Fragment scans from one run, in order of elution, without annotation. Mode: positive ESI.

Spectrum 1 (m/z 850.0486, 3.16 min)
810.0227 12.5; 809.9820 12.2; 809.0037 40.0; 807.9985 100.0; 769.4785 12.2; 675.9783 13.1; 655.9865 13.8; 567.3552 9.0; 552.4357 8.7; 523.9622 9.6; 485.2965 9.6; 481.9777 9.8; 432.9521 9.6; 388.9906 12.0; 351.0096 11.4; 328.9654 8.9; 327.2153 10.0; 319.9297 8.7; 303.1600 8.3; 287.1822 8.9; 264.9378 9.0; 245.1456 10.9; 234.9514 9.2; 221.9480 9.4; 210.8436 9.4; 202.1075 15.3; 200.8357 9.6; 175.9895 10.3

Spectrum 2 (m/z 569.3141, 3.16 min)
569.3068 100.0; 561.4305 15.3; 532.2737 21.8; 482.9526 15.3; 428.2832 16.6; 406.9561 15.7; 397.8929 20.5; 379.9601 15.7; 377.2376 26.2; 318.1415 15.7; 301.1534 17.0; 299.0157 15.7; 298.1971 17.5; 288.9253 20.1; 277.0865 23.6; 271.1190 23.1; 266.1443 20.5; 261.2639 22.7; 255.0505 23.6; 235.0918 22.3; 202.1127 16.2; 177.0858 14.8; 175.0733 17.0; 173.0802 20.5; 159.8150 18.8; 156.9096 22.7; 152.9509 22.3; 144.0553 19.7

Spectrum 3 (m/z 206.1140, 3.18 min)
202.0703 30.3; 201.0333 30.3; 194.1289 29.1; 191.1173 100.0; 189.1010 27.3; 178.1154 26.7; 174.1082 32.7; 165.0607 29.7; 163.0824 22.4; 158.9908 29.7; 150.1162 19.4; 150.0845 34.5; 150.0333 24.2; 149.1108 29.7; 142.9182 12.7; 140.0418 18.2; 139.0098 21.2; 137.0665 30.3; 128.0619 26.7; 127.9156 36.4; 122.0374 20.6; 121.0807 21.8; 121.0456 30.9; 110.0561 9.7; 109.0706 13.9; 104.9612 18.8; 100.9406 17.0; 89.9738 17.6

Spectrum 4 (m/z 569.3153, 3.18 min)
569.3107 100.0; 555.5606 8.7; 496.2126 9.2; 493.1979 13.7; 481.2703 10.0; 479.2334 9.2; 468.1484 11.7; 457.9297 9.0; 449.2275 11.7; 351.1850 12.7; 349.3969 9.0; 341.2307 10.7; 339.2336 12.7; 314.1357 9.7; 308.0171 11.7; 297.2494 9.7; 295.8887 8.7; 283.1491 13.0; 239.1681 11.0; 239.0820 14.2; 231.9288 11.0; 227.9300 9.2; 193.0406 10.0; 188.2098 15.2; 168.0299 10.2; 153.0248 9.7; 142.0463 11.0; 136.9733 9.5

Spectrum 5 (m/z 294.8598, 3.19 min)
277.0833 22.4; 245.1494 19.5; 245.1326 19.5; 236.9265 19.5; 227.1314 20.5; 216.1224 25.2; 211.1415 23.3; 203.1108 20.9; 202.1580 21.4; 202.1049 100.0; 199.0403 22.9; 176.0887 18.6; 174.0767 19.5; 170.0613 23.3; 160.1347 21.4; 145.0486 57.6; 143.0967 19.5; 131.0750 19.5; 126.0562 24.3; 123.1141 82.9; 115.0709 20.0; 115.0368 20.5; 110.9830 23.3; 103.0653 21.9; 102.0939 34.3; 99.1370 25.2; 99.0410 19.0; 93.0217 19.5

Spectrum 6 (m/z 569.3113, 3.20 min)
569.3137 100.0; 567.3173 14.6; 548.0845 10.0; 523.9357 8.8; 518.9182 9.3; 490.5934 11.7; 481.2527 20.0; 477.2659 11.2; 468.1268 8.1; 421.1631 9.5; 420.9711 7.6; 414.0454 10.7; 365.2350 10.3; 352.2300 10.7; 341.2748 9.3; 307.0398 7.6; 306.2870 7.9; 300.7011 11.9; 297.2425 10.0; 295.1051 10.7; 268.9474 11.7; 248.9245 9.5; 243.0870 10.7; 219.1106 10.3; 165.9184 11.9; 140.0795 10.5; 129.1001 7.9; 112.0212 9.5

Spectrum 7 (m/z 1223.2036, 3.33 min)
1097.0203 14.4; 984.9950 9.8; 943.9985 10.4; 923.0239 10.4; 852.9220 9.8; 762.0090 12.0; 699.0038 11.7; 645.0453 14.4; 600.9382 12.6; 569.7756 16.9; 526.0791 12.6; 423.9493 15.0; 305.3124 10.1; 303.2151 21.2; 302.3012 12.3; 302.1967 100.0; 301.1456 25.5; 300.0836 12.0; 261.0067 11.0; 259.8568 10.1; 256.0974 11.0; 247.1441 15.0; 246.1304 12.0; 237.1133 15.0; 203.0589 11.0; 190.9969 12.3; 183.0522 12.3; 177.0461 13.5

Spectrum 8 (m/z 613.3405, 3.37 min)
613.3405 100.0; 611.3085 14.0; 581.3926 8.8; 541.4832 6.3; 537.5675 7.0; 493.2818 7.2; 491.0564 8.6; 483.1845 6.8; 479.4207 8.3; 449.3750 11.3; 448.2239 7.9; 415.0544 6.7; 411.1749 7.7; 403.2387 8.8; 341.1939 8.5; 309.0904 7.0; 297.2356 6.1; 291.1862 7.2; 285.1689 6.8; 285.0714 9.5; 275.0593 6.1; 245.0552 6.8; 221.8946 7.6; 191.0602 7.6; 166.1593 7.9; 155.0156 7.4; 140.1407 6.1; 120.0600 6.1

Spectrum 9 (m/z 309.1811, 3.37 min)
307.1793 26.4; 307.1481 26.4; 242.1470 36.1; 230.8994 26.4; 202.1087 51.6; 189.1365 23.9; 188.9012 28.4; 183.1168 23.9; 177.0249 25.2; 172.1832 38.1; 159.0661 30.3; 147.0931 21.9; 146.0546 33.5; 145.0522 64.5; 143.0800 23.2; 137.0525 29.0; 136.0710 24.5; 124.1262 26.4; 122.0748 23.9; 122.0506 22.6; 121.1047 31.6; 121.0419 21.9; 120.0572 100.0; 115.0410 22.6; 108.0959 25.8; 105.0754 31.6; 93.0716 28.4; 47.0761 24.5

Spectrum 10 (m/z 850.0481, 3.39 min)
810.0052 11.2; 808.9995 17.2; 808.0015 100.0; 807.8295 9.1; 710.3530 8.3; 686.8598 9.5; 677.9897 9.1; 675.9863 13.6; 666.4513 11.3; 655.9736 8.3; 621.7742 9.5; 583.9637 8.3; 564.9924 8.1; 543.9596 7.9; 504.6545 11.9; 468.2047 8.9; 463.9250 9.5; 460.9788 7.8; 456.9764 8.1; 451.9564 10.4; 377.8373 8.1; 342.0770 11.0; 319.9348 8.7; 254.9617 8.3; 246.9315 7.9; 175.9886 8.9; 153.0076 10.8; 149.9456 8.3

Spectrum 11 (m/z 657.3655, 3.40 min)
657.3659 100.0; 655.3478 10.1; 615.9465 7.9; 541.2011 12.4; 528.9548 8.3; 501.9130 10.3; 495.7430 10.8; 482.0043 9.2; 475.1597 8.8; 433.5311 11.9; 421.1674 12.4; 388.0886 11.0; 373.2129 8.8; 339.0688 7.4; 335.8112 8.8; 313.1876 8.8; 297.1020 12.1; 293.0813 10.8; 280.0165 9.2; 265.8848 8.5; 251.0898 9.9; 246.1471 11.9; 245.0772 11.5; 195.0953 7.4; 183.0523 9.0; 179.0033 9.0; 161.0049 9.0; 109.0624 9.7

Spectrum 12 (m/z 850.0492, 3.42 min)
808.9885 15.9; 807.9993 100.0; 807.4161 7.5; 694.0190 7.6; 686.4161 10.6; 675.9902 15.3; 661.2715 8.8; 656.0124 9.9; 655.9631 10.8; 566.1375 9.0; 563.9738 14.9; 543.9763 7.3; 501.0168 8.3; 471.9760 8.1; 427.3698 8.0; 380.4414 8.1; 369.9745 8.0; 350.2866 8.0; 346.9717 9.0; 308.9714 7.1; 300.1043 7.8; 285.3000 8.5; 285.1790 8.1; 272.1129 8.8; 250.2924 7.5; 183.9662 9.5; 183.0629 8.6; 155.9786 7.3

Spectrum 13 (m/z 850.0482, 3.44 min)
809.0032 30.6; 808.2474 9.0; 808.0022 100.0; 796.0040 10.3; 789.9901 12.5; 711.0315 10.3; 675.9799 17.7; 675.9423 8.4; 655.9836 17.2; 607.4692 9.0; 564.0035 11.7; 563.9638 17.7; 543.9612 19.1; 460.9927 8.6; 454.9487 8.4; 440.9177 11.3; 431.9532 8.2; 428.0365 9.2; 416.9419 9.6; 391.9323 8.2; 375.7121 8.2; 347.0346 8.6; 339.9266 8.8; 331.2057 9.0; 326.8949 9.0; 264.9669 11.3; 175.9871 20.5; 163.9910 8.2

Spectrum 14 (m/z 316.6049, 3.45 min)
262.1622 31.9; 257.0006 34.7; 252.0555 33.3; 252.0145 32.6; 242.1011 27.1; 202.0985 32.6; 200.1171 25.7; 197.1255 33.3; 196.8979 27.8; 194.0817 37.5; 175.0838 43.1; 170.0794 27.8; 167.0818 25.7; 160.9732 27.8; 158.9748 100.0; 138.9933 36.1; 136.0756 33.3; 135.0894 27.1; 133.0718 26.4; 115.0410 29.9; 112.0752 29.2; 111.0899 36.8; 105.0284 27.8; 100.0765 39.6; 68.0027 36.8; 52.8980 34.7; 48.0659 26.4; 47.0611 27.1

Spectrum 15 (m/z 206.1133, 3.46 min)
192.1209 19.7; 191.1179 100.0; 188.0841 12.3; 187.0510 8.4; 179.1154 12.7; 178.1094 64.7; 178.0676 8.8; 177.1001 14.3; 175.0531 10.2; 164.0495 12.4; 163.0899 8.4; 151.0864 26.7; 150.1142 15.1; 150.0838 8.4; 149.1085 40.2; 149.0621 12.2; 147.0616 8.4; 138.0362 10.4; 137.0903 8.3; 137.0678 12.6; 126.0359 10.7; 122.0424 11.6; 121.0767 19.8; 110.0591 17.2; 109.0747 13.2; 98.0964 11.1; 98.0425 15.2; 94.0655 14.3

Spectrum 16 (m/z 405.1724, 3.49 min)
400.9477 10.2; 357.2042 11.7; 345.2350 10.5; 324.1514 11.1; 321.1697 12.0; 268.1612 12.0; 261.0387 15.2; 235.0826 11.4; 234.8629 13.7; 225.0006 15.5; 209.1160 10.5; 206.1105 14.9; 202.1041 11.7; 191.1165 100.0; 178.1069 15.2; 163.0315 14.0; 160.1145 12.2; 159.1212 14.3; 148.1062 11.4; 146.9772 9.9; 138.0679 13.7; 133.1039 14.6; 122.8390 12.5; 119.0828 14.9; 114.0079 13.4; 109.0706 19.8; 95.0579 15.7; 49.0130 13.1

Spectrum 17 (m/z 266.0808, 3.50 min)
255.0123 70.3; 224.1357 50.5; 222.1763 50.5; 195.1173 49.4; 194.1156 60.4; 179.0853 52.7; 174.0556 50.5; 169.9600 49.4; 164.0445 49.4; 160.9708 71.4; 159.9861 54.9; 159.0761 49.4; 158.9737 100.0; 158.0585 49.4; 157.9634 54.9; 150.1186 68.1; 136.0701 57.1; 134.0656 51.7; 132.9662 64.8; 132.0565 49.4; 131.0471 70.3; 128.9847 59.3; 118.0685 56.1; 115.0626 53.9; 114.9534 49.4; 102.9683 48.3; 100.0745 54.9; 81.0879 59.3

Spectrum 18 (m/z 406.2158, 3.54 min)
403.2305 21.4; 383.2259 25.0; 347.1755 21.9; 347.1347 20.3; 330.2428 20.3; 323.2060 18.8; 297.0948 18.2; 278.1077 18.2; 275.0856 17.2; 263.7566 18.2; 239.0295 17.2; 232.9209 18.2; 227.0593 21.4; 202.9765 24.5; 202.1098 22.4; 192.1214 21.4; 191.1169 100.0; 187.1435 24.0; 185.0854 24.0; 184.1335 34.9; 183.9796 20.8; 162.0190 19.3; 148.1232 22.9; 130.0538 21.4; 124.1240 16.7; 106.0610 17.7; 102.0896 18.2; 54.0068 18.2

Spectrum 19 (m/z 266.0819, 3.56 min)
205.1141 43.5; 177.0993 47.2; 172.0760 41.7; 162.9704 54.6; 162.0950 49.1; 161.0933 42.6; 160.9719 50.9; 160.0842 42.6; 158.9777 100.0; 157.0941 41.7; 157.0036 42.6; 145.0436 62.9; 140.0441 54.6; 137.0791 61.1; 134.1023 42.6; 132.0538 50.0; 131.0795 51.9; 131.0512 84.3; 129.0819 56.5; 127.0504 44.4; 120.9820 42.6; 118.0879 44.4; 114.9897 47.2; 113.9378 43.5; 101.0345 55.6; 99.9113 46.3; 95.0781 51.9; 95.0539 44.4

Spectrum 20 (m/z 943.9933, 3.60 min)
943.9968 100.0; 902.9894 22.9; 901.9950 26.5; 736.3344 27.7; 653.2853 26.5; 647.9902 23.5; 605.9149 26.5; 588.8165 24.7; 588.0198 22.3; 558.0586 22.3; 555.7994 24.7; 553.1280 30.7; 442.4861 27.1; 410.9608 21.1; 395.4785 26.5; 385.1803 25.3; 377.9838 22.9; 375.8740 27.1; 365.0522 27.1; 357.9832 29.5; 341.1458 27.7; 335.0125 25.3; 292.1310 28.3; 252.1250 26.5; 223.0939 21.1; 175.9908 27.1; 168.9857 30.1; 148.0356 22.3

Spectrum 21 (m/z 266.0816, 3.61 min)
234.9513 24.2; 205.1373 23.2; 197.1017 28.0; 193.1262 26.1; 192.0931 28.0; 178.9818 23.7; 174.9544 39.8; 172.0760 24.2; 169.9703 22.8; 163.1255 23.7; 162.0857 38.4; 159.9848 22.3; 158.9767 100.0; 146.0959 35.1; 141.0611 26.1; 138.9932 23.2; 136.0769 38.9; 132.0820 22.3; 121.0608 26.5; 120.0796 22.3; 120.0425 31.3; 114.9577 26.5; 108.0606 29.4; 107.1419 22.3; 107.0801 27.0; 105.0712 25.6; 100.0647 25.6; 97.9909 24.6

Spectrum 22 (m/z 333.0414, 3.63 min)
331.2068 34.3; 331.0460 12.8; 257.0024 17.3; 239.7838 7.1; 228.9525 6.3; 223.9895 5.7; 219.0308 6.3; 214.0897 6.8; 204.0866 5.7; 198.9305 7.5; 189.0460 7.4; 181.0191 6.3; 172.1256 8.0; 166.0746 7.5; 162.9700 38.5; 161.9782 11.4; 160.9727 100.0; 158.9762 6.3; 157.0886 6.2; 155.0005 6.3; 140.0982 6.6; 122.9911 6.2; 121.1133 5.9; 114.9576 7.1; 104.0190 6.9; 100.0665 8.0; 75.8904 6.0; 48.9656 6.3

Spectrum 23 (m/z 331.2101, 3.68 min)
331.2073 100.0; 329.1850 52.5; 316.0361 10.1; 313.1907 16.5; 295.1220 19.0; 257.1239 20.3; 255.1553 26.0; 241.0832 22.8; 219.1163 25.3; 212.1547 17.7; 212.0649 35.4; 198.8604 24.0; 193.0515 22.8; 172.0787 12.7; 170.1702 18.4; 160.9643 24.0; 159.1187 26.6; 158.9781 31.0; 150.0576 27.9; 145.0508 37.4; 144.9645 23.4; 123.0817 31.6; 121.1047 28.5; 121.0149 28.5; 117.1037 24.0

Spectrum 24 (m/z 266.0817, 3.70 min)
255.0058 38.4; 205.1030 21.7; 192.0934 28.8; 187.9612 27.8; 177.1033 32.7; 176.0971 27.1; 174.0938 43.8; 172.9753 27.8; 172.9518 28.1; 167.0859 30.6; 160.9722 92.9; 159.0690 28.1; 158.9789 100.0; 148.0809 35.9; 136.0763 73.7; 135.0676 42.4; 134.0599 60.2; 132.0528 22.4; 131.0487 39.5; 122.0595 37.7; 120.0855 35.9; 119.0721 28.8; 118.0663 56.9; 108.0430 31.7; 106.0641 28.8; 105.0659 22.8; 104.0610 35.2; 91.0587 25.3

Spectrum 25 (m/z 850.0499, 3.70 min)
808.9930 18.3; 808.1603 9.8; 807.9966 100.0; 730.3516 7.8; 693.9555 8.2; 676.0184 7.6; 675.9744 27.7; 655.9771 7.6; 608.7106 7.8; 581.9927 10.3; 576.3550 8.7; 564.9822 11.3; 563.9468 13.1; 543.9678 8.0; 541.9460 7.6; 523.9598 9.9; 449.9656 8.5; 431.9475 7.4; 394.0193 9.4; 380.9498 11.7; 379.0061 7.6; 338.0210 8.7; 321.1232 8.5; 319.9224 8.5; 236.0845 7.8; 201.9683 7.8; 195.1033 8.3; 81.0879 7.8

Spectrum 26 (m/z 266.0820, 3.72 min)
256.0112 24.7; 177.0883 22.3; 174.0891 19.4; 162.9705 28.3; 162.0918 42.7; 160.9732 78.5; 159.9749 25.8; 158.9767 100.0; 158.0535 19.4; 148.0779 41.0; 146.0949 48.8; 137.0851 19.8; 136.0753 77.7; 133.0659 20.8; 132.0817 26.5; 132.0598 33.6; 131.0807 26.5; 130.0679 19.8; 127.0472 37.5; 121.0565 19.8; 120.0814 41.3; 119.0708 47.0; 118.0655 35.0; 107.0711 29.0; 106.0620 20.5; 95.0733 19.8; 78.1049 19.1; 65.9713 18.7

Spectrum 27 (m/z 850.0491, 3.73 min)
830.3279 11.3; 809.0167 33.1; 807.9960 100.0; 805.6237 10.8; 695.9882 11.3; 675.9727 24.9; 661.9057 11.0; 656.0454 10.8; 655.4848 13.1; 593.2487 13.3; 592.0083 11.3; 563.9669 13.3; 553.1267 17.2; 501.0037 11.3; 455.2415 11.5; 362.1867 10.5; 359.9402 10.8; 354.1861 13.3; 350.2416 10.8; 345.9008 11.0; 319.0970 11.5; 304.9228 11.8; 247.0094 12.3; 183.8257 11.3; 175.9882 11.5; 161.0325 11.3; 151.0784 12.3; 83.0986 12.0

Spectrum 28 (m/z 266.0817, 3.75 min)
257.0044 45.2; 255.0054 24.4; 225.0513 18.6; 192.1004 38.0; 162.9708 18.0; 162.0936 36.8; 160.9709 52.7; 159.0840 18.0; 158.9774 100.0; 158.0952 17.1; 148.0773 26.1; 147.0655 22.0; 146.0985 38.5; 135.0678 39.1; 134.0587 16.5; 132.0575 45.2; 131.0481 36.2; 129.0706 15.6; 127.0524 17.1; 120.0827 55.7; 119.0733 37.4; 115.0537 24.1; 109.0685 16.2; 104.0550 15.9; 103.0573 25.8; 95.0724 32.2; 93.0715 15.6; 74.8933 18.6

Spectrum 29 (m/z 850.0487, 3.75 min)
809.0011 22.7; 808.0004 100.0; 795.3582 9.4; 767.3582 10.0; 695.9846 15.9; 693.9849 13.3; 676.9752 14.3; 675.9738 15.7; 673.8648 9.8; 615.2495 10.0; 595.5731 11.2; 563.9669 9.4; 499.4629 9.0; 462.0530 8.6; 441.2143 8.4; 409.9366 12.0; 394.0550 10.4; 388.9767 10.2; 370.2423 10.4; 328.7002 9.6; 317.9639 10.2; 317.9284 8.6; 307.0570 9.4; 290.0732 9.4; 287.9989 9.0; 175.9891 11.6; 133.9816 9.8; 98.0914 9.0

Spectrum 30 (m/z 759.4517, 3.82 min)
525.0702 5.3; 415.1716 4.6; 413.2024 4.2; 393.2112 8.5; 393.1190 4.2; 392.2230 31.3; 391.2202 100.0; 390.8217 4.6; 370.3801 4.5; 369.2586 6.0; 332.3946 4.8; 326.7687 6.2; 317.1835 5.7; 301.2153 4.6; 292.8696 5.4; 278.1375 5.4; 267.1516 5.7; 241.1223 18.2; 240.1207 36.4; 224.9079 4.4; 207.0144 4.0; 194.1101 8.9; 193.1068 4.2; 192.0997 18.4; 189.8076 4.1; 147.8326 4.1; 132.1366 5.0; 78.9550 4.3

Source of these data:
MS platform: maXis
Dose: 10 µM
Extract: methanol
Run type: standard
Data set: NIH Pharmacologically Active Library
Repository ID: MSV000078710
